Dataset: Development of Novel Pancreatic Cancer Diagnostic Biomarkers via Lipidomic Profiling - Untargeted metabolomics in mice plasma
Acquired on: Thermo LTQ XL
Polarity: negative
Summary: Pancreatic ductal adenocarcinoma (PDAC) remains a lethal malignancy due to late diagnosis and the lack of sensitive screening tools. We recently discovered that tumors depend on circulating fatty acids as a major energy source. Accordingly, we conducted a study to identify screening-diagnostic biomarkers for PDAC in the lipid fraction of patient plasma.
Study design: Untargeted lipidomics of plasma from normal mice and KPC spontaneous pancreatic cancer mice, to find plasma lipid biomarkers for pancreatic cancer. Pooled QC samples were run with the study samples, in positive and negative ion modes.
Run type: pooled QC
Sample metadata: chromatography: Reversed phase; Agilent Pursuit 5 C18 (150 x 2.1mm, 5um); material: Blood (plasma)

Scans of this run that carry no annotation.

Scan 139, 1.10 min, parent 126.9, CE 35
- 69.2: 55
- 81.8: 17
- 82.5: 25
- 98.8: 100
- 108.8: 88
- 127.2: 29

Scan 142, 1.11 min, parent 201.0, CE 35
- 88.9: 100
- 138.0: 2
- 139.2: 4
- 169.1: 5

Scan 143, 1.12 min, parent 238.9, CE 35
- 86.0: 2
- 102.9: 100
- 113.0: 3
- 170.9: 9
- 177.1: 5
- 179.9: 5
- 194.3: 7
- 195.2: 4
- 201.9: 5
- 221.1: 4

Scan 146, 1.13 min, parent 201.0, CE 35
- 88.9: 100
- 90.0: 4
- 133.1: 3
- 139.1: 4
- 169.0: 3

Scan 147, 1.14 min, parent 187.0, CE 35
- 102.8: 41
- 113.9: 16
- 115.0: 55
- 116.1: 10
- 118.1: 100
- 119.1: 13
- 125.0: 62
- 126.9: 9
- 127.9: 13
- 130.1: 10
- 141.1: 6
- 143.0: 23
- 144.1: 8
- 145.2: 36
- 146.1: 17
- 151.0: 19
- 156.0: 36
- 157.0: 56
- 157.9: 18
- 169.2: 38
- 170.0: 44
- 187.2: 8

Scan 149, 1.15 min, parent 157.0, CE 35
- 89.0: 100
- 114.0: 2

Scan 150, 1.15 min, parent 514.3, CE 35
- 213.1: 17
- 268.9: 28
- 278.9: 20
- 353.4: 27
- 376.3: 35
- 377.0: 62
- 378.0: 40
- 386.4: 24
- 388.3: 20
- 389.2: 24
- 412.4: 22
- 414.6: 17
- 428.4: 23
- 430.6: 29
- 444.8: 79
- 446.2: 45
- 447.0: 100
- 467.0: 49
- 468.1: 20
- 469.1: 34
- 496.4: 51
- 497.5: 27

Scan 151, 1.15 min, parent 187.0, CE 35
- 58.0: 11
- 83.8: 9
- 88.9: 17
- 103.0: 68
- 114.2: 11
- 114.8: 18
- 118.1: 100
- 119.0: 69
- 124.1: 5
- 124.9: 38
- 125.8: 62
- 128.0: 14
- 129.1: 42
- 129.9: 14
- 141.3: 26
- 143.0: 7
- 144.0: 13
- 155.9: 13
- 157.0: 23
- 159.9: 12
- 169.0: 34
- 170.1: 67

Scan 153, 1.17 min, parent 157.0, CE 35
- 88.9: 100
- 89.8: 3

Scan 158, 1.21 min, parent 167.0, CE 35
- 80.9: 34
- 82.6: 3
- 93.1: 5
- 105.0: 8
- 109.9: 6
- 123.2: 7
- 123.9: 51
- 125.1: 5
- 132.9: 100
- 134.1: 4
- 135.9: 7
- 137.9: 7
- 138.7: 4
- 149.0: 8
- 150.7: 18
- 167.2: 6

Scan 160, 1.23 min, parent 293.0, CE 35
- 88.9: 3
- 157.0: 100
- 163.0: 2
- 172.1: 6
- 173.2: 2
- 208.9: 2
- 223.9: 4
- 225.0: 26

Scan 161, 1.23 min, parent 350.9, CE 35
- 146.8: 11
- 157.0: 3
- 214.9: 15
- 216.1: 4
- 225.0: 5
- 230.2: 3
- 239.0: 3
- 261.1: 4
- 282.8: 100
- 291.3: 2

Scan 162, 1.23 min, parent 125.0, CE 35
- 69.0: 10
- 83.1: 4
- 84.8: 100
- 97.3: 6
- 108.7: 4

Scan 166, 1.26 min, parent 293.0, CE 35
- 88.9: 3
- 156.9: 100
- 172.2: 2
- 224.1: 3
- 224.9: 20

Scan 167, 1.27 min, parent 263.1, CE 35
- 94.8: 4
- 113.0: 35
- 118.0: 4
- 119.1: 4
- 128.1: 6
- 129.9: 94
- 145.0: 4
- 146.9: 21
- 150.9: 5
- 152.0: 4
- 154.1: 15
- 174.9: 7
- 181.0: 42
- 197.4: 5
- 204.2: 5
- 221.2: 30
- 222.1: 9
- 224.0: 5
- 231.2: 100
- 232.3: 4
- 235.2: 5
- 247.2: 10

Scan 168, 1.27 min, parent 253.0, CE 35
- 114.0: 30
- 115.1: 15
- 115.9: 33
- 117.2: 18
- 137.3: 15
- 140.0: 32
- 141.2: 19
- 158.7: 13
- 164.1: 20
- 179.1: 15
- 180.0: 39
- 184.0: 43
- 190.9: 38
- 194.1: 14
- 195.1: 35
- 195.7: 13
- 205.9: 22
- 209.1: 80
- 209.8: 15
- 218.1: 100
- 219.2: 25
- 253.2: 23

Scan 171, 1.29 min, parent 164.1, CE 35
- 71.8: 7
- 89.0: 5
- 91.0: 2
- 94.8: 55
- 96.8: 11
- 102.8: 9
- 119.0: 8
- 121.0: 4
- 121.9: 2
- 133.0: 2
- 136.0: 3
- 136.9: 7
- 147.0: 100

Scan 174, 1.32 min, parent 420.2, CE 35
- 278.9: 3
- 282.9: 5
- 285.2: 3
- 350.8: 6
- 352.6: 4
- 374.4: 100

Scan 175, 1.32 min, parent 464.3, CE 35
- 211.0: 7
- 268.9: 35
- 270.9: 46
- 279.0: 17
- 320.9: 13
- 322.8: 7
- 326.9: 23
- 328.2: 24
- 328.8: 53
- 334.7: 20
- 336.9: 100
- 338.7: 72
- 346.8: 27
- 348.9: 13
- 351.1: 7
- 393.8: 8
- 395.1: 41
- 396.4: 59
- 397.0: 42
- 417.0: 13
- 418.0: 48
- 419.0: 17

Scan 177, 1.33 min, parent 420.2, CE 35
- 279.0: 2
- 284.6: 2
- 374.3: 100

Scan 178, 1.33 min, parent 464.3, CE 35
- 268.9: 31
- 270.8: 36
- 278.9: 16
- 280.8: 8
- 326.8: 28
- 328.6: 40
- 330.9: 5
- 334.6: 15
- 336.8: 100
- 338.3: 10
- 338.9: 66
- 345.2: 5
- 346.3: 5
- 347.0: 21
- 349.0: 6
- 384.3: 6
- 394.9: 36
- 396.6: 79
- 416.9: 6
- 418.2: 23
- 419.2: 9
- 428.8: 5

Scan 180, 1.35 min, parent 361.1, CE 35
- 225.2: 6
- 226.2: 100
- 249.1: 2
- 276.9: 8
- 292.8: 4

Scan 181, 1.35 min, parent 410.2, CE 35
- 158.7: 16
- 178.1: 9
- 266.7: 23
- 268.8: 100
- 271.4: 10
- 272.7: 19
- 274.2: 52
- 275.0: 16
- 276.3: 8
- 277.1: 12
- 278.7: 36
- 281.0: 15
- 283.1: 29
- 284.8: 31
- 292.0: 10
- 292.9: 18
- 296.7: 25
- 326.7: 32
- 340.9: 38
- 342.7: 61
- 363.0: 16
- 364.9: 8

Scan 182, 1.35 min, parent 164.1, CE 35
- 71.8: 4
- 89.0: 4
- 91.9: 10
- 94.8: 48
- 96.9: 18
- 119.0: 4
- 120.0: 2
- 120.9: 5
- 123.1: 3
- 130.9: 5
- 134.8: 6
- 136.6: 15
- 137.3: 3
- 146.9: 100
- 148.0: 9

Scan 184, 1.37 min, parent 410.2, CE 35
- 161.0: 7
- 239.0: 10
- 267.0: 18
- 268.9: 100
- 273.9: 76
- 274.9: 54
- 275.9: 10
- 279.1: 11
- 280.8: 6
- 282.6: 7
- 284.9: 22
- 289.1: 8
- 294.1: 28
- 326.7: 5
- 340.9: 9
- 342.9: 15
- 351.0: 10
- 352.8: 17
- 363.2: 23
- 364.2: 9
- 365.2: 5
- 374.1: 20

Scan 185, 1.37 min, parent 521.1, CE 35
- 210.8: 2
- 251.2: 36
- 266.8: 6
- 268.9: 20
- 270.8: 18
- 273.0: 4
- 276.9: 3
- 278.8: 2
- 385.5: 15
- 386.1: 100
- 386.9: 3
- 394.1: 4
- 394.9: 5
- 402.3: 4
- 403.2: 2
- 404.0: 4
- 452.2: 4
- 452.8: 29
- 462.6: 2
- 474.3: 5
- 481.8: 2
- 484.2: 3

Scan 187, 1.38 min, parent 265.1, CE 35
- 129.9: 35
- 172.0: 8
- 221.1: 12
- 231.2: 100
- 232.2: 3

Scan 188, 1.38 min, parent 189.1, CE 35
- 117.0: 100
- 118.1: 3
- 119.9: 4
- 130.2: 6
- 145.0: 38
- 146.1: 3
- 161.0: 3

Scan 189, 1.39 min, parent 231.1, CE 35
- 94.8: 3
- 116.9: 32
- 172.1: 4
- 173.0: 2
- 187.1: 100
- 188.1: 4

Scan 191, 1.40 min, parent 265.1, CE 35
- 128.0: 2
- 129.9: 29
- 146.9: 2
- 172.0: 9
- 221.1: 15
- 231.1: 100
- 232.1: 3

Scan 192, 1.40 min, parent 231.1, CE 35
- 94.8: 3
- 117.1: 40
- 187.1: 100
- 188.2: 3

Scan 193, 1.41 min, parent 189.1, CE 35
- 117.0: 100
- 118.0: 3
- 130.0: 16
- 131.0: 3
- 145.0: 38
- 146.1: 3
- 161.2: 6

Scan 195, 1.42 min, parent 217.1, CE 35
- 116.9: 34
- 159.0: 2
- 173.1: 100
- 174.2: 5

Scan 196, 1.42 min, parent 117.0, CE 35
- 54.0: 7
- 58.8: 27
- 69.9: 5
- 71.0: 37
- 74.9: 7
- 99.9: 9
- 116.9: 100

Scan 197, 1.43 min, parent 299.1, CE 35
- 135.0: 2
- 162.0: 5
- 164.0: 77
- 206.0: 15
- 265.0: 100

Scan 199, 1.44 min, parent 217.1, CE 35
- 117.0: 27
- 173.0: 100
- 174.2: 6

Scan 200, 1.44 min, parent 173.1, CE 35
- 73.9: 5
- 75.0: 2
- 91.9: 9
- 111.0: 3
- 113.9: 3
- 116.0: 4
- 117.0: 5
- 127.1: 2
- 128.1: 2
- 130.0: 3
- 130.9: 3
- 146.0: 100
- 147.1: 4
- 159.0: 4
- 173.1: 9

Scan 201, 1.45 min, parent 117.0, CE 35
- 58.7: 12
- 69.7: 6
- 70.8: 14
- 73.0: 11
- 74.8: 4
- 86.4: 5
- 98.1: 4
- 116.9: 100

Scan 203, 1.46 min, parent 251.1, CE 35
- 114.0: 3
- 116.0: 22
- 158.0: 10
- 217.0: 100

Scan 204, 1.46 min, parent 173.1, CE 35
- 92.0: 10
- 102.0: 2
- 113.9: 3
- 116.1: 6
- 117.1: 4
- 130.0: 3
- 131.0: 3
- 140.9: 2
- 146.0: 100
- 147.0: 9
- 173.2: 6

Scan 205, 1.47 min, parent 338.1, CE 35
- 203.0: 100
- 204.1: 3
- 245.0: 12
- 268.9: 5
- 270.9: 11
- 304.2: 79
- 305.2: 3

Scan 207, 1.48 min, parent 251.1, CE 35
- 114.0: 2
- 115.9: 20
- 158.0: 11
- 217.1: 100

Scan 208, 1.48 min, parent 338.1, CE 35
- 203.1: 100
- 245.1: 14
- 268.9: 5
- 270.8: 10
- 304.2: 91
- 305.1: 3

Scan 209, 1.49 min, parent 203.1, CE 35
- 116.1: 48
- 116.9: 4
- 142.0: 18
- 143.1: 3
- 144.8: 7
- 159.0: 100
- 160.1: 16
- 164.0: 2
- 173.1: 3
- 184.9: 5
- 186.0: 9

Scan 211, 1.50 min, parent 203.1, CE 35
- 116.0: 37
- 117.0: 3
- 130.0: 4
- 135.0: 2
- 141.9: 11
- 143.1: 2
- 145.0: 10
- 159.1: 100
- 160.1: 10
- 186.1: 10

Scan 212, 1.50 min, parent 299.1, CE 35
- 161.9: 3
- 164.1: 75
- 206.0: 17
- 255.3: 2
- 265.2: 100
- 266.2: 2

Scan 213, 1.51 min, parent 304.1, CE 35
- 92.0: 2
- 131.0: 3
- 147.0: 18
- 167.1: 22
- 174.9: 100
- 176.1: 3
- 183.2: 2
- 184.0: 4
- 186.1: 7
- 223.2: 3
- 232.9: 3
- 243.1: 3
- 245.1: 4
- 247.1: 8
- 258.2: 6
- 260.2: 50
- 261.3: 5
- 266.0: 5
- 267.0: 6
- 276.2: 6
- 285.2: 2
- 287.1: 5

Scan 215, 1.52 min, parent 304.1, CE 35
- 91.9: 4
- 142.2: 4
- 147.1: 16
- 154.9: 4
- 166.1: 4
- 167.0: 13
- 173.1: 4
- 175.1: 100
- 176.2: 4
- 184.3: 4
- 187.1: 9
- 193.3: 3
- 236.0: 6
- 243.1: 3
- 245.1: 10
- 246.0: 4
- 247.1: 14
- 259.5: 4
- 260.3: 25
- 267.0: 6
- 269.0: 4
- 276.3: 9

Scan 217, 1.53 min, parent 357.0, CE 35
- 222.0: 100
- 313.2: 2
- 339.3: 3

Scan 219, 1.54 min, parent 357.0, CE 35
- 164.0: 3
- 222.1: 100
- 299.2: 2
- 339.1: 5

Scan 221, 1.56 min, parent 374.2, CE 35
- 205.9: 3
- 232.1: 31
- 233.1: 4
- 238.2: 10
- 240.0: 3
- 254.8: 4
- 259.1: 3
- 272.2: 18
- 273.2: 9
- 289.2: 31
- 290.3: 100
- 291.4: 14
- 315.6: 3
- 316.3: 23
- 317.2: 6
- 318.3: 9
- 329.2: 3
- 338.0: 8
- 339.1: 3
- 357.2: 3
- 358.4: 11
- 374.5: 4

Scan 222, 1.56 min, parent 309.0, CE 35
- 174.0: 100
- 188.1: 4
- 190.0: 17
- 209.3: 3
- 236.2: 4
- 251.1: 2
- 262.8: 6
- 265.4: 3
- 270.9: 2
- 272.0: 10
- 273.0: 5
- 274.1: 11
- 291.0: 8

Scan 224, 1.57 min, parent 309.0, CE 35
- 172.2: 4
- 174.1: 100
- 188.0: 6
- 189.0: 3
- 190.0: 24
- 209.0: 6
- 220.0: 3
- 236.1: 6
- 241.2: 3
- 250.4: 2
- 252.3: 5
- 265.2: 3
- 272.0: 12
- 273.0: 4
- 274.1: 12
- 280.0: 2
- 289.0: 4
- 290.1: 4
- 291.0: 10
- 295.1: 3

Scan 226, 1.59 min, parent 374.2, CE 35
- 194.1: 4
- 216.1: 3
- 232.1: 28
- 233.3: 6
- 238.1: 11
- 272.2: 15
- 273.3: 8
- 289.3: 19
- 290.2: 100
- 291.3: 15
- 299.0: 3
- 307.2: 3
- 316.2: 25
- 317.3: 5
- 318.3: 11
- 338.3: 6
- 339.3: 3
- 355.1: 4
- 356.4: 6
- 357.1: 6
- 358.4: 5
- 374.5: 7

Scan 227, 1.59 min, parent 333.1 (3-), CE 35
- 130.3: 5
- 183.7: 4
- 198.2: 100
- 199.2: 4
- 214.9: 5
- 216.3: 4
- 236.0: 3
- 244.1: 2
- 253.1: 14
- 265.0: 67
- 272.8: 11
- 274.2: 4
- 274.8: 12
- 287.2: 5
- 288.1: 4
- 296.1: 2
- 297.1: 2
- 313.6: 3
- 314.3: 2
- 315.3: 10

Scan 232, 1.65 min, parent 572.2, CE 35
- 514.4: 100
- 515.5: 21

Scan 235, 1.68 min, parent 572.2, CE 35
- 514.4: 100
- 515.5: 23

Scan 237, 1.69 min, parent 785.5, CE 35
- 375.2: 59
- 409.7: 27
- 551.1: 26
- 624.6: 20
- 649.8: 25
- 659.2: 31
- 664.8: 28
- 667.0: 18
- 667.9: 17
- 668.7: 37
- 670.8: 44
- 676.2: 27
- 678.5: 100
- 694.9: 20
- 718.3: 20
- 725.9: 24
- 732.7: 76
- 738.9: 71
- 746.6: 31
- 748.6: 100
- 749.2: 45
- 749.9: 22

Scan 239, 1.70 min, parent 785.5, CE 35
- 374.9: 21
- 376.3: 27
- 400.4: 17
- 408.5: 32
- 409.5: 40
- 461.1: 18
- 650.3: 43
- 666.2: 22
- 668.4: 100
- 676.6: 44
- 677.2: 19
- 716.2: 28
- 718.5: 57
- 724.9: 36
- 726.4: 30
- 731.8: 23
- 732.7: 84
- 738.9: 52
- 739.8: 20
- 749.6: 22
- 750.2: 70
- 752.4: 21

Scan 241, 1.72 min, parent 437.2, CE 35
- 195.0: 5
- 202.7: 4
- 262.6: 7
- 301.9: 15
- 309.9: 5
- 318.6: 43
- 319.3: 8
- 320.8: 100
- 322.1: 5
- 323.7: 4
- 335.5: 6
- 369.1: 6
- 370.2: 8
- 378.1: 7
- 379.2: 28
- 389.8: 7
- 391.0: 43
- 392.0: 9
- 399.1: 6
- 400.8: 23
- 418.1: 8
- 419.2: 11

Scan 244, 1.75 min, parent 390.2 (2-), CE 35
- 156.8: 9
- 175.1: 30
- 232.2: 8
- 254.9: 8
- 263.1: 20
- 264.9: 14
- 270.8: 48
- 272.8: 85
- 275.0: 82
- 289.1: 8
- 305.4: 11
- 317.2: 8
- 320.9: 11
- 323.0: 19
- 329.0: 11
- 331.0: 8
- 333.0: 21
- 345.1: 52
- 352.6: 18
- 355.0: 27
- 372.2: 100
- 373.1: 37

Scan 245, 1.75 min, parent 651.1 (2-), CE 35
- 526.5: 2
- 568.3: 2
- 570.3: 100
- 571.3: 34
- 572.3: 7
- 614.2: 17
- 615.3: 6

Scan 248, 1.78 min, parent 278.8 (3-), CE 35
- 144.9: 3
- 147.0: 4
- 148.9: 6
- 162.8: 2
- 164.9: 4
- 189.8: 3
- 207.1: 8
- 210.8: 100
- 218.1: 3
- 219.9: 3
- 220.9: 5
- 234.7: 10
- 235.3: 4
- 242.3: 3
- 245.2: 2
- 259.0: 3
- 261.2: 5
